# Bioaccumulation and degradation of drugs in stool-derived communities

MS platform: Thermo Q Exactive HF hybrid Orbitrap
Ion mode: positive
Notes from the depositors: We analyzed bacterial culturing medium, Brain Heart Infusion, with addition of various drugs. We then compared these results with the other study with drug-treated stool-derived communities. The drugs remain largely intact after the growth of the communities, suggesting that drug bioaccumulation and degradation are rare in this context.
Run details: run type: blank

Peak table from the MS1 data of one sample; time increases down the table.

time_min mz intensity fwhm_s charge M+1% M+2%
2.14 170.0273 4.1e4 6 - - -
2.14 101.1077 4.0e4 6 - - -
2.14 158.9854 3.8e4 9 - - -
2.15 280.1627 5.4e4 22 - - -
2.15 347.8455 5.2e4 4 - - -
2.15 90.9771 4.5e4 11 - - -
2.15 318.8867 4.6e5 40 - - -
2.15 117.1025 5.6e4 54 - - -
2.15 153.0908 5.3e4 10 - - -
2.15 722.5101 4.3e4 2 - - -
2.15 332.8604 4.2e4 7 - - -
2.15 317.8900 3.8e4 8 - - -
2.15 132.0936 3.8e4 4 - - -
2.15 151.0617 3.6e4 5 - - -
2.15 152.0819 3.5e4 8 - - -
2.16 100.0761 9.4e5 11 - - -
2.16 295.8708 6.7e4 6 - - -
2.16 171.0765 4.6e4 10 - - -
2.16 103.9561 4.4e4 2 - - -
2.16 184.9900 4.1e4 5 - - -
2.17 138.0663 7.9e4 18 - - -
2.17 194.1177 5.0e4 12 - - -
2.17 167.1180 3.2e4 8 - - -
2.17 214.0997 1.7e5 3 - - -
2.17 132.1077 1.0e5 7 - - -
2.17 76.0762 7.5e4 3 - - -
2.17 196.1877 5.0e4 6 - - -
2.17 261.9176 5.0e4 3 - - -
2.17 180.0220 4.0e4 5 - - -
2.17 212.1487 4.0e4 5 - - -
2.17 228.0689 3.8e4 3 - - -
2.17 146.1176 3.1e4 5 - - -
2.18 196.1803 1.3e5 23 - - -
2.18 199.9174 6.8e4 8 - - -
2.18 322.8831 4.9e4 12 - - -
2.18 144.0809 4.2e4 4 - - -
2.18 130.0653 4.0e4 4 - - -
2.18 179.1278 2.9e4 5 - - -
2.19 198.1767 1.3e5 3 - - -
2.19 128.0820 5.5e4 16 - - -
